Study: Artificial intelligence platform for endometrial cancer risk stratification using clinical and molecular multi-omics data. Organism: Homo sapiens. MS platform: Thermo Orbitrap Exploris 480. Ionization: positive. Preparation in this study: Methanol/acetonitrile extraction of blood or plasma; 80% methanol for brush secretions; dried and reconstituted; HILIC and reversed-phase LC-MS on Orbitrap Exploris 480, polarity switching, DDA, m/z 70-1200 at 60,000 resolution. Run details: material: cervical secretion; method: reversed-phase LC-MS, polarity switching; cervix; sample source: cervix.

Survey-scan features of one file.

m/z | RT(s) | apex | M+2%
567.566 | 322 | 2.4e6 | -
575.970 | 322 | 2.4e6 | -
567.165 | 322 | 2.3e6 | -
549.555 | 322 | 2.2e6 | -
549.755 | 322 | 2.1e6 | -
705.199 | 322 | 2.0e6 | -
874.885 | 322 | 1.8e6 | -
558.962 | 322 | 1.4e6 | -
679.422 | 322 | 1.1e6 | -
635.397 | 322 | 1.1e6 | -
593.782 | 323 | 4.6e6 | -
584.976 | 323 | 4.6e6 | -
682.435 | 323 | 3.9e6 | -
620.397 | 323 | 3.9e6 | -
646.814 | 323 | 3.6e6 | -
593.982 | 323 | 3.4e6 | -
737.718 | 323 | 3.4e6 | -
715.705 | 323 | 3.4e6 | -
576.171 | 323 | 3.4e6 | -
726.711 | 323 | 3.3e6 | -
602.386 | 323 | 3.0e6 | -
611.191 | 323 | 3.0e6 | -
585.177 | 323 | 2.9e6 | -
759.981 | 323 | 2.7e6 | -
726.460 | 323 | 2.7e6 | -
759.732 | 323 | 2.7e6 | -
737.465 | 323 | 2.6e6 | -
611.593 | 323 | 2.6e6 | -
611.793 | 323 | 2.5e6 | -
620.599 | 323 | 2.5e6 | -
748.725 | 323 | 2.5e6 | -
748.473 | 323 | 2.2e6 | -
781.744 | 323 | 2.1e6 | -
602.988 | 323 | 2.0e6 | -
585.377 | 323 | 2.0e6 | -
781.490 | 323 | 1.9e6 | -
590.376 | 323 | 1.6e6 | -
576.573 | 323 | 1.5e6 | -
585.578 | 323 | 1.4e6 | -
678.428 | 323 | 1.3e6 | -
738.960 | 323 | 1.1e6 | -
730.455 | 323 | 9.1e5 | -
794.495 | 323 | 8.7e5 | -
637.808 | 323 | 4.2e6 | -
638.008 | 323 | 4.2e6 | -
655.619 | 323 | 4.1e6 | -
629.003 | 323 | 4.0e6 | -
664.223 | 323 | 3.9e6 | -
646.613 | 323 | 3.9e6 | -
673.028 | 323 | 3.6e6 | -
672.827 | 323 | 3.3e6 | -
629.203 | 323 | 3.3e6 | -
664.423 | 323 | 3.2e6 | -
647.015 | 323 | 3.1e6 | -
655.418 | 323 | 3.1e6 | -
619.996 | 323 | 3.1e6 | -
646.412 | 323 | 2.9e6 | -
664.022 | 323 | 2.9e6 | -
655.218 | 323 | 2.9e6 | -
628.802 | 323 | 2.8e6 | -
629.404 | 323 | 2.6e6 | -
638.209 | 323 | 2.6e6 | -
578.538 | 323 | 2.5e6 | -
82.537 | 323 | 2.4e6 | -
770.738 | 323 | 2.4e6 | -
673.429 | 323 | 2.3e6 | -
770.486 | 323 | 2.0e6 | -
98.512 | 323 | 2.0e6 | -
563.863 | 323 | 1.9e6 | -
792.750 | 323 | 1.9e6 | -
549.956 | 323 | 1.8e6 | -
759.479 | 323 | 1.8e6 | 70
691.041 | 323 | 1.7e6 | -
571.201 | 323 | 1.6e6 | -
608.387 | 323 | 1.6e6 | -
572.809 | 323 | 1.4e6 | -
825.768 | 323 | 1.3e6 | -
814.512 | 323 | 1.3e6 | -
804.259 | 323 | 1.3e6 | -
636.404 | 323 | 1.2e6 | -
549.188 | 323 | 1.2e6 | -
689.434 | 323 | 1.2e6 | -
556.692 | 323 | 1.2e6 | -
621.391 | 323 | 1.1e6 | -
634.401 | 323 | 1.1e6 | -
160.045 | 323 | 1.1e6 | -
825.515 | 323 | 1.1e6 | -
744.967 | 323 | 1.1e6 | -
831.525 | 323 | 1.0e6 | -
775.485 | 323 | 9.0e5 | -
847.523 | 323 | 7.9e5 | -
632.398 | 323 | 7.7e5 | -
117.110 | 323 | 7.4e5 | -
699.444 | 324 | 4.5e6 | -
600.551 | 324 | 3.5e6 | -
690.839 | 324 | 3.4e6 | -
708.449 | 324 | 3.0e6 | -
690.437 | 324 | 2.9e6 | -
682.034 | 324 | 2.9e6 | -
622.564 | 324 | 2.9e6 | -
690.638 | 324 | 2.8e6 | -
681.833 | 324 | 2.8e6 | -
699.645 | 324 | 2.8e6 | -
708.249 | 324 | 2.7e6 | -
673.228 | 324 | 2.6e6 | -
743.670 | 324 | 2.6e6 | -
752.473 | 324 | 2.4e6 | -
600.718 | 324 | 2.3e6 | -
593.380 | 324 | 2.2e6 | -
664.625 | 324 | 2.2e6 | -
586.043 | 324 | 2.1e6 | -
615.228 | 324 | 2.1e6 | -
734.663 | 324 | 2.1e6 | -
637.239 | 324 | 2.1e6 | -
725.859 | 324 | 2.1e6 | -
607.889 | 324 | 2.0e6 | -
717.255 | 324 | 1.9e6 | -
708.650 | 324 | 1.9e6 | -
803.505 | 324 | 1.9e6 | -
593.214 | 324 | 1.8e6 | -
699.243 | 324 | 1.8e6 | -
622.396 | 324 | 1.8e6 | -
665.417 | 324 | 1.7e6 | -
752.276 | 324 | 1.6e6 | -
717.453 | 324 | 1.5e6 | -
600.886 | 324 | 1.5e6 | -
622.900 | 324 | 1.5e6 | -
578.372 | 324 | 1.5e6 | -
814.763 | 324 | 1.4e6 | -
571.368 | 324 | 1.3e6 | -
700.045 | 324 | 1.3e6 | -
761.081 | 324 | 1.3e6 | -
615.061 | 324 | 1.2e6 | -
716.454 | 324 | 1.1e6 | -
648.409 | 324 | 9.6e5 | -
708.050 | 324 | 8.2e5 | -
766.978 | 324 | 6.0e5 | -
681.431 | 325 | 2.7e6 | -
637.407 | 325 | 2.7e6 | -
652.250 | 325 | 2.6e6 | -
703.446 | 325 | 2.1e6 | -
659.254 | 325 | 2.0e6 | -
674.095 | 325 | 2.0e6 | -
734.866 | 325 | 1.9e6 | -
688.770 | 325 | 1.9e6 | -
630.069 | 325 | 1.7e6 | -
666.421 | 325 | 1.7e6 | -
659.420 | 325 | 1.7e6 | -
710.951 | 325 | 1.6e6 | -
743.471 | 325 | 1.6e6 | -
726.062 | 325 | 1.5e6 | -
599.382 | 325 | 1.5e6 | -
761.282 | 325 | 1.4e6 | -
688.604 | 325 | 1.3e6 | -
645.408 | 325 | 1.3e6 | -
805.506 | 325 | 1.2e6 | -
828.517 | 325 | 1.2e6 | -
787.496 | 325 | 1.2e6 | -
778.488 | 325 | 8.7e5 | -
670.422 | 325 | 8.2e5 | -
696.277 | 325 | 7.8e5 | -
725.459 | 325 | 2.1e6 | -
668.422 | 325 | 1.9e6 | -
652.412 | 325 | 1.9e6 | -
718.122 | 325 | 1.5e6 | -
643.407 | 325 | 1.4e6 | -
681.601 | 325 | 1.4e6 | -
630.237 | 325 | 1.4e6 | -
624.255 | 325 | 1.3e6 | -
747.470 | 325 | 1.3e6 | -
630.691 | 325 | 1.3e6 | -
769.483 | 325 | 1.2e6 | -
659.586 | 325 | 1.1e6 | -
636.978 | 325 | 1.0e6 | -
89.071 | 325 | 8.4e5 | -
644.408 | 326 | 1.5e6 | -
649.555 | 326 | 1.4e6 | -
712.446 | 326 | 1.2e6 | -
719.030 | 326 | 1.2e6 | -
756.475 | 326 | 1.1e6 | -
667.420 | 326 | 1.0e6 | -
663.416 | 326 | 8.0e5 | -
732.460 | 326 | 7.8e5 | -
236.126 | 327 | 2.1e6 | -
674.715 | 327 | 1.3e6 | -
641.405 | 327 | 1.1e6 | -
233.077 | 327 | 1.1e6 | -
762.476 | 327 | 8.9e5 | -
754.641 | 327 | 8.0e5 | -
310.201 | 327 | 7.7e5 | -
741.466 | 327 | 7.1e5 | -
369.152 | 327 | 1.4e6 | -
657.411 | 327 | 9.5e5 | -
719.453 | 327 | 9.4e5 | -
802.501 | 327 | 8.6e5 | -
771.483 | 328 | 9.5e5 | -
711.448 | 328 | 8.5e5 | -
123.080 | 329 | 6.5e5 | -
701.439 | 329 | 1.1e6 | -
773.481 | 329 | 8.9e5 | -
